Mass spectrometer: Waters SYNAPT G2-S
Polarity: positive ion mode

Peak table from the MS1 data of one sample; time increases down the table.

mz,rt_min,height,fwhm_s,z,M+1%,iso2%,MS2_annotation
230.012,1.16,1.3e3,16,-,-,-,
122.097,1.16,1.2e3,23,-,-,-,
241.154,1.22,1.3e4,32,-,-,-,
185.067,1.22,1.7e3,20,-,-,-,
365.173,1.22,1.7e3,12,-,-,-,
198.074,1.22,1.3e3,16,-,-,-,
170.092,1.29,1.1e4,15,-,-,-,
247.128,1.29,6.5e3,20,-,-,-,
268.104,1.29,3.6e3,23,-,-,-,
136.062,1.29,2.8e3,15,-,-,-,
300.108,1.29,2.6e3,15,-,-,-,
199.108,1.29,1.9e3,24,-,-,-,
269.110,1.29,1.4e3,15,-,-,-,
174.124,1.35,2.9e4,20,1,8,-,
326.086,1.35,1.2e4,16,-,-,-,
136.040,1.35,9.2e3,16,-,-,-,
348.068,1.35,2.5e3,20,-,-,-,
261.097,1.35,2.0e3,20,-,-,-,
150.055,1.35,1.9e3,32,-,-,-,
185.042,1.35,1.8e3,16,-,-,-,
367.063,1.35,1.8e3,20,1,23,11,
175.048,1.35,1.4e3,20,-,-,-,
153.066,1.41,6.0e4,15,1,6,-,
173.078,1.41,2.6e4,15,1,7,19,
144.066,1.41,7.7e3,15,-,-,-,
218.081,1.41,3.2e3,15,-,-,-,C12H12NO3+
110.060,1.41,1.8e3,15,-,-,-,
276.143,1.49,1.6e4,16,-,-,-,
168.063,1.49,8.7e3,16,-,-,-,
182.067,1.49,7.0e3,16,-,-,-,
239.100,1.49,5.7e3,16,-,-,-,
343.062,1.49,5.0e3,16,-,-,-,
166.049,1.49,4.5e3,16,-,-,-,
184.060,1.49,3.4e3,12,-,-,-,
187.057,1.49,2.5e3,16,-,-,-,
233.113,1.49,1.4e3,20,-,-,-,
232.063,1.54,1.0e4,13,-,-,-,
203.081,1.54,1.0e4,16,1,19,-,
257.113,1.54,8.4e3,13,1,14,-,
218.138,1.54,7.8e3,16,-,-,-,
260.148,1.54,6.4e3,12,-,-,-,
407.115,1.54,4.7e3,28,1,22,-,
145.050,1.54,3.9e3,16,-,-,-,
152.107,1.54,3.8e3,13,-,-,-,
121.065,1.54,2.7e3,23,-,-,-,
222.079,1.54,2.7e3,16,-,-,-,
147.047,1.54,2.5e3,13,-,-,-,
254.046,1.54,2.1e3,21,-,-,-,
157.076,1.54,1.8e3,13,-,-,-,
295.089,1.54,1.4e3,28,-,-,-,
159.065,1.54,1.3e3,12,-,-,-,
139.050,1.62,2.5e3,16,-,-,-,
227.125,1.62,2.5e3,16,-,-,-,
262.164,1.68,2.7e4,16,-,-,-,
125.023,1.68,4.9e3,20,-,-,-,
150.091,1.68,4.5e3,16,-,-,-,
180.102,1.68,2.1e3,36,-,-,-,
223.105,1.68,2.0e3,13,-,-,-,
180.088,1.76,4.1e4,15,-,-,-,
368.152,1.76,1.1e4,20,-,-,-,
227.102,1.76,1.0e4,23,-,-,-,
312.129,1.76,1.0e4,15,-,-,-,
110.035,1.76,5.9e3,23,-,-,-,
288.143,1.76,5.7e3,12,-,-,-,
247.107,1.76,5.5e3,31,-,-,-,
209.092,1.76,2.6e3,20,-,-,-,
204.065,1.76,1.4e3,12,-,-,-,
120.081,1.81,2.4e5,12,1,8,-,
166.086,1.81,5.8e4,17,-,-,-,
384.114,1.81,2.7e4,12,1,19,-,
154.050,1.81,2.2e4,25,-,-,-,
256.117,1.81,1.6e4,17,-,-,-,
137.046,1.81,1.3e4,12,-,-,-,
221.092,1.81,6.9e3,17,-,-,-,
169.097,1.81,6.4e3,17,-,-,-,
182.080,1.81,6.0e3,20,-,-,-,
181.096,1.81,4.9e3,25,-,-,-,
253.116,1.81,4.6e3,33,-,-,-,
131.050,1.81,4.1e3,28,-,-,-,
182.117,1.81,3.5e3,20,-,-,-,
273.058,1.81,2.7e3,23,-,-,-,
213.074,1.81,2.5e3,20,-,-,-,
303.097,1.81,2.2e3,40,-,-,-,
192.065,1.81,2.2e3,52,-,-,-,
316.095,1.81,2.1e3,20,-,-,-,
140.071,1.81,2.1e3,17,-,-,-,
201.074,1.81,1.9e3,12,-,-,-,
356.169,1.81,1.9e3,12,-,-,-,
375.222,1.81,1.8e3,12,-,-,-,
100.076,1.81,1.7e3,23,-,-,-,
220.061,1.81,1.5e3,15,-,-,-,
237.087,1.81,1.4e3,23,-,-,-,
124.076,1.81,1.4e3,32,-,-,-,
302.159,1.87,5.5e4,12,-,-,-,
129.055,1.87,2.8e4,15,-,-,-,
242.099,1.87,2.3e4,15,-,-,-,
231.083,1.87,2.2e4,12,-,-,-,
139.039,1.87,7.7e3,12,-,-,-,
171.063,1.87,7.1e3,15,-,-,-,
184.097,1.87,7.0e3,12,-,-,-,
274.164,1.87,6.9e3,15,-,-,-,
223.096,1.87,6.9e3,12,-,-,-,
197.066,1.87,6.7e3,12,-,-,-,
240.122,1.87,6.1e3,15,-,-,-,
237.123,1.87,4.1e3,12,-,-,-,
126.092,1.87,3.7e3,15,-,-,-,
192.102,1.87,3.6e3,15,-,-,-,
183.077,1.87,3.4e3,12,-,-,-,
107.049,1.87,2.8e3,15,-,-,-,
196.096,1.87,2.8e3,33,-,-,-,
194.118,1.87,2.7e3,15,-,-,-,
165.054,1.87,2.7e3,28,-,-,-,
170.081,1.87,2.5e3,17,-,-,-,
159.029,1.87,2.5e3,23,-,-,-,
205.086,1.87,2.0e3,28,-,-,-,
166.050,1.87,2.0e3,32,-,-,-,
234.077,1.87,1.8e3,35,-,-,-,
178.087,1.87,1.7e3,33,-,-,-,
122.027,1.87,1.7e3,40,-,-,-,
222.075,1.87,1.6e3,37,-,-,-,
181.072,1.95,1.6e5,12,-,-,-,
247.128,1.95,5.8e4,20,-,-,-,
132.045,1.95,4.3e4,28,-,-,-,
121.029,1.95,2.7e4,24,-,-,-,
201.123,1.95,2.5e4,20,-,-,-,
195.113,1.95,1.8e4,20,-,-,-,
255.133,1.95,1.0e4,25,-,-,-,
130.050,1.95,9.3e3,17,-,-,-,
343.099,1.95,7.6e3,17,-,-,-,
150.055,1.95,7.2e3,20,-,-,-,
207.111,1.95,6.5e3,25,-,-,-,
286.139,1.95,5.3e3,17,-,-,-,
229.117,1.95,5.2e3,17,-,-,-,
136.039,1.95,5.1e3,24,-,-,-,
172.097,1.95,5.0e3,20,-,-,-,
116.071,1.95,4.6e3,33,-,-,-,
224.127,1.95,4.6e3,25,-,-,-,
209.128,1.95,4.1e3,24,-,-,-,
277.116,1.95,3.1e3,17,-,-,-,
133.086,1.95,3.0e3,13,-,-,-,
156.077,1.95,2.9e3,12,-,-,-,
238.107,1.95,2.9e3,20,-,-,-,
352.102,1.95,2.7e3,17,-,-,-,
254.101,1.95,2.6e3,32,-,-,-,
176.071,1.95,2.5e3,17,-,-,-,
110.071,1.95,2.4e3,28,-,-,-,
178.050,1.95,2.3e3,25,-,-,-,
267.133,1.95,2.3e3,20,-,-,-,
198.112,1.95,2.2e3,17,-,-,-,
155.070,1.95,2.1e3,20,-,-,-,
269.112,1.95,2.0e3,37,-,-,-,
362.155,1.95,2.0e3,24,-,-,-,
250.109,1.95,2.0e3,40,-,-,-,
212.091,1.95,1.9e3,33,-,-,-,
178.123,1.95,1.8e3,25,-,-,-,
222.112,1.95,1.8e3,15,-,-,-,
154.086,1.95,1.5e3,40,-,-,-,
266.103,1.95,1.5e3,25,-,-,-,
215.139,1.95,1.3e3,20,-,-,-,
188.071,2.01,9.4e4,17,-,-,-,C11H10NO2+
316.175,2.01,7.8e4,12,-,-,-,
151.039,2.01,5.2e4,17,-,-,-,
120.045,2.01,4.4e4,24,-,-,-,
385.146,2.01,3.6e4,17,1,16,-,
146.060,2.01,3.2e4,17,-,-,-,
205.097,2.01,2.1e4,21,-,-,-,
169.049,2.01,1.8e4,20,-,-,-,
281.113,2.01,1.6e4,13,-,-,-,
399.125,2.01,1.2e4,20,1,20,-,
211.057,2.01,1.2e4,17,-,-,-,
144.081,2.01,9.6e3,28,-,-,-,
302.195,2.01,8.2e3,17,-,-,-,
118.065,2.01,7.9e3,17,-,-,-,
143.071,2.01,6.9e3,20,-,-,-,
235.107,2.01,6.4e3,21,-,-,-,
319.135,2.01,5.9e3,20,-,-,-,
133.102,2.01,3.6e3,45,-,-,-,
204.068,2.01,3.2e3,20,-,-,-,
269.149,2.01,3.2e3,28,-,-,-,
213.123,2.01,3.1e3,32,-,-,-,
164.071,2.01,2.6e3,20,-,-,-,
255.084,2.01,2.5e3,24,-,-,-,
341.122,2.01,2.4e3,25,-,-,-,
193.086,2.01,2.3e3,24,-,-,-,
163.039,2.01,2.1e3,17,-,-,-,
127.075,2.01,2.1e3,24,-,-,-,
183.113,2.01,2.1e3,17,-,-,-,
262.107,2.01,2.0e3,28,-,-,-,
209.115,2.01,1.9e3,20,-,-,-,
190.086,2.01,1.8e3,37,-,-,-,
359.130,2.01,1.8e3,49,-,-,-,
211.107,2.01,1.7e3,24,-,-,-,
199.095,2.01,1.5e3,37,-,-,-,
267.079,2.01,1.5e3,20,-,-,-,
141.092,2.01,1.4e3,21,-,-,-,
253.067,2.01,1.4e3,24,-,-,-,
111.044,2.01,1.4e3,28,-,-,-,
160.075,2.01,1.4e3,52,-,-,-,
270.132,2.01,1.3e3,17,-,-,-,
153.055,2.09,9.8e4,17,-,-,-,
125.060,2.09,3.1e4,12,-,-,-,
288.180,2.09,3.0e4,20,-,-,-,
195.065,2.09,2.8e4,17,-,-,-,
185.081,2.09,2.4e4,24,-,-,-,
338.087,2.09,2.3e4,33,-,-,-,
177.055,2.09,2.2e4,17,-,-,-,
317.120,2.09,2.0e4,17,-,-,-,
162.055,2.09,1.1e4,32,-,-,-,
151.075,2.09,8.9e3,17,-,-,-,
197.128,2.09,7.6e3,21,-,-,-,
263.138,2.09,6.2e3,24,-,-,-,
210.112,2.09,4.0e3,12,-,-,-,
427.156,2.09,3.3e3,21,-,-,-,
387.161,2.09,3.3e3,28,-,-,-,
245.082,2.09,3.2e3,28,-,-,-,
227.090,2.09,3.2e3,28,-,-,-,
425.142,2.09,3.1e3,28,-,-,-,
261.124,2.09,2.9e3,17,-,-,-,
215.090,2.09,2.7e3,25,-,-,-,
208.097,2.09,2.6e3,28,-,-,-,
194.081,2.09,2.6e3,25,-,-,-,
119.049,2.09,2.6e3,17,-,-,-,
193.049,2.09,2.5e3,24,-,-,-,
327.141,2.09,2.4e3,13,-,-,-,
191.106,2.09,2.2e3,52,-,-,-,
403.156,2.09,2.1e3,17,-,-,-,
276.084,2.09,2.1e3,13,-,-,-,
119.086,2.09,2.0e3,37,-,-,-,
371.093,2.09,1.9e3,20,-,-,-,
183.064,2.09,1.8e3,32,-,-,-,
236.092,2.09,1.7e3,28,-,-,-,
252.124,2.09,1.3e3,25,-,-,-,
383.130,2.15,8.6e3,17,-,-,-,
360.200,2.15,5.9e3,17,-,-,-,
109.065,2.15,3.7e3,17,-,-,-,
272.092,2.15,3.3e3,20,-,-,-,
167.107,2.15,2.9e3,17,-,-,-,
164.038,2.15,2.3e3,40,-,-,-,
181.086,2.15,2.0e3,33,-,-,-,
103.040,2.15,1.8e3,20,-,-,-,
161.060,2.15,1.5e3,25,-,-,-,
189.091,2.15,1.3e3,28,-,-,-,
135.081,2.15,1.2e3,37,-,-,-,
395.094,2.23,7.9e4,15,-,-,-,
137.060,2.23,3.8e4,15,1,12,-,C8H9O2+
179.070,2.23,3.5e4,15,-,-,-,C10H11O3+
197.080,2.23,2.0e4,20,-,-,-,
219.063,2.23,1.7e4,20,-,-,-,
263.102,2.23,7.6e3,12,-,-,-,
439.156,2.23,5.9e3,28,-,-,-,
127.039,2.23,5.5e3,25,-,-,-,
209.081,2.23,5.4e3,24,-,-,-,
149.060,2.23,5.2e3,32,-,-,-,
381.116,2.23,4.7e3,37,-,-,-,
203.081,2.23,4.2e3,25,-,-,-,
407.094,2.23,3.9e3,12,-,-,-,
214.107,2.23,3.7e3,25,-,-,-,
259.100,2.23,3.5e3,28,-,-,-,
225.073,2.23,3.3e3,33,-,-,-,
225.123,2.23,2.8e3,32,-,-,-,
231.063,2.23,2.5e3,20,-,-,-,
163.075,2.23,2.4e3,37,-,-,-,
205.122,2.23,2.1e3,28,-,-,-,
191.070,2.23,1.9e3,20,-,-,-,
393.078,2.23,1.8e3,28,-,-,-,
105.070,2.23,1.7e3,45,-,-,-,
161.096,2.23,1.6e3,28,-,-,-,
343.138,2.23,1.3e3,37,-,-,-,
130.050,2.29,1.1e6,12,1,4,-,
265.118,2.29,1.0e6,12,-,-,-,C13H16N2O4 [M+H]+
287.100,2.29,3.9e5,12,-,-,-,
248.091,2.29,2.5e5,20,-,-,-,
129.066,2.29,1.4e5,12,-,-,-,
247.107,2.29,1.3e5,17,-,-,-,
136.076,2.29,1.3e5,12,-,-,-,
147.077,2.29,9.3e4,20,-,-,-,
220.097,2.29,2.4e4,20,-,-,-,
340.175,2.29,1.2e4,17,-,-,-,
289.105,2.29,4.7e3,12,-,-,-,
231.112,2.29,4.1e3,17,-,-,-,
202.086,2.29,3.7e3,20,-,-,-,
300.180,2.29,3.4e3,20,-,-,-,
226.107,2.29,2.3e3,44,-,-,-,
437.141,2.29,1.9e3,28,-,-,-,
105.034,2.35,6.4e5,12,-,-,-,
180.066,2.35,3.7e5,24,-,-,-,C9H10NO3+
202.048,2.35,3.6e5,20,-,-,-,
118.066,2.35,2.2e5,15,-,-,-,
177.055,2.35,8.6e4,12,1,11,-,
123.044,2.35,6.2e4,15,-,-,-,
145.029,2.35,2.9e4,12,-,-,-,
340.102,2.35,2.7e4,24,-,-,-,
164.071,2.35,1.4e4,15,-,-,-,
252.086,2.35,1.0e4,25,-,-,-,
152.071,2.35,8.8e3,20,-,-,-,
134.060,2.35,6.9e3,20,-,-,-,
397.109,2.35,4.9e3,28,-,-,-,
241.105,2.35,4.4e3,45,-,-,-,
186.055,2.35,3.0e3,20,-,-,-,
130.066,2.43,2.8e4,20,1,11,-,
167.070,2.43,5.3e3,45,-,-,-,
139.076,2.43,4.4e3,20,-,-,-,
165.091,2.43,3.8e3,45,-,-,-,
326.196,2.43,3.4e3,17,-,-,-,
147.044,2.43,3.0e3,37,-,-,-,
183.101,2.43,2.7e3,33,-,-,-,
373.148,2.43,2.1e3,25,-,-,-,
221.079,2.43,2.1e3,25,-,-,-,
309.083,2.43,1.4e3,20,-,-,-,
179.107,2.43,1.3e3,25,-,-,-,
121.029,2.49,6.3e3,28,-,-,-,
225.110,2.49,5.9e3,25,-,-,-,
107.049,2.49,5.2e3,17,-,-,-,
350.086,2.49,4.5e3,17,-,-,-,
425.177,2.49,4.2e3,17,1,15,-,
367.135,2.49,2.7e3,28,-,-,-,
469.202,2.49,1.3e3,37,-,-,-,
309.131,2.49,1.2e3,24,-,-,-,
243.134,2.56,3.6e4,17,-,-,-,
132.102,2.56,3.3e4,25,-,-,-,
302.196,2.56,1.9e4,16,1,19,-,
146.060,2.56,9.5e3,16,-,-,-,
266.101,2.56,8.6e3,16,-,-,-,
285.131,2.56,7.4e3,40,-,-,-,
239.089,2.56,3.9e3,21,-,-,-,
177.128,2.56,3.3e3,28,-,-,-,
235.132,2.56,2.7e3,16,-,-,-,
345.152,2.56,2.0e3,25,-,-,-,
159.078,2.56,1.4e3,16,-,-,-,
269.136,2.56,1.4e3,25,-,-,-,
369.151,2.62,7.5e4,16,-,-,-,
135.044,2.62,2.0e4,20,-,-,-,
153.055,2.62,1.5e4,16,-,-,-,
109.065,2.62,8.6e3,16,-,-,-,
328.211,2.62,8.3e3,16,1,17,-,
135.117,2.62,5.9e3,13,-,-,-,
334.092,2.62,5.6e3,16,-,-,-,
107.086,2.62,3.4e3,16,-,-,-,
211.144,2.62,3.3e3,28,-,-,-,
193.121,2.62,2.3e3,20,-,-,-,
306.096,2.62,2.2e3,20,-,-,-,
170.061,2.62,1.4e3,16,-,-,-,
319.126,2.70,5.5e3,36,-,-,-,
297.144,2.70,5.2e3,23,-,-,-,
147.081,2.70,2.2e3,20,-,-,-,
130.065,2.76,1.6e4,16,1,10,-,
235.169,2.76,1.5e4,25,1,16,-,
374.084,2.76,1.5e4,20,-,-,-,
176.071,2.76,1.5e4,20,-,-,-,
232.985,2.76,1.3e4,25,-,-,-,
237.074,2.76,9.6e3,28,-,-,-,
451.192,2.76,8.0e3,16,1,24,-,
429.210,2.76,7.9e3,16,1,18,-,C21H33O9+
199.021,2.76,6.0e3,20,-,-,-,
411.199,2.76,3.6e3,15,-,-,-,
133.065,2.76,2.3e3,16,-,-,-,
225.148,2.76,1.9e3,23,-,-,-,
207.138,2.76,1.7e3,40,-,-,-,
194.081,2.76,1.6e3,12,-,-,-,
248.959,2.76,1.4e3,20,-,-,-,
148.076,2.82,2.1e4,28,-,-,-,
151.076,2.82,4.5e3,28,1,15,-,
193.086,2.82,4.1e3,15,-,-,-,
206.079,2.82,2.8e3,20,-,-,-,
121.029,2.82,1.6e3,15,-,-,-,
344.206,2.90,2.7e4,16,1,20,-,
213.112,2.90,5.8e3,28,-,-,-,
267.122,2.90,3.9e3,25,-,-,-,
307.114,2.90,1.8e3,28,-,-,-,
235.096,2.90,1.6e3,25,-,-,-,
257.149,2.95,8.6e4,20,-,-,-,C12H21N2O4+
279.131,2.95,5.6e4,28,-,-,-,
240.123,2.95,1.1e4,25,-,-,-,
130.050,2.95,1.1e4,16,1,8,-,
427.192,2.95,7.0e3,16,-,-,-,
129.066,2.95,4.7e3,20,-,-,-,
175.148,2.95,4.6e3,16,-,-,-,
137.060,2.95,4.6e3,16,-,-,-,
111.081,2.95,2.3e3,21,-,-,-,
208.095,2.95,2.1e3,20,-,-,-,
221.079,2.95,2.0e3,16,-,-,-,
209.080,2.95,1.8e3,21,-,-,-,
239.089,3.03,7.7e3,16,-,-,-,
217.158,3.03,4.4e3,28,-,-,-,
207.100,3.09,2.1e3,53,-,-,-,
453.208,3.09,2.0e3,40,-,-,-,
399.164,3.09,1.6e3,36,-,-,-,
265.104,3.09,1.5e3,25,-,-,-,
191.070,3.17,4.0e4,20,-,-,-,C11H11O3+
288.084,3.17,7.6e3,24,-,-,-,
163.076,3.17,3.7e3,20,-,-,-,
399.125,3.17,3.4e3,20,1,18,-,
265.143,3.17,1.8e3,15,-,-,-,
304.211,3.23,3.1e4,23,-,-,-,
291.131,3.23,5.7e3,12,-,-,-,
463.156,3.23,4.7e3,28,-,-,-,
247.133,3.23,2.8e3,20,-,-,-,
229.121,3.23,1.2e3,28,-,-,-,
272.185,3.28,2.0e4,16,-,-,-,
330.227,3.28,1.1e4,24,1,16,-,
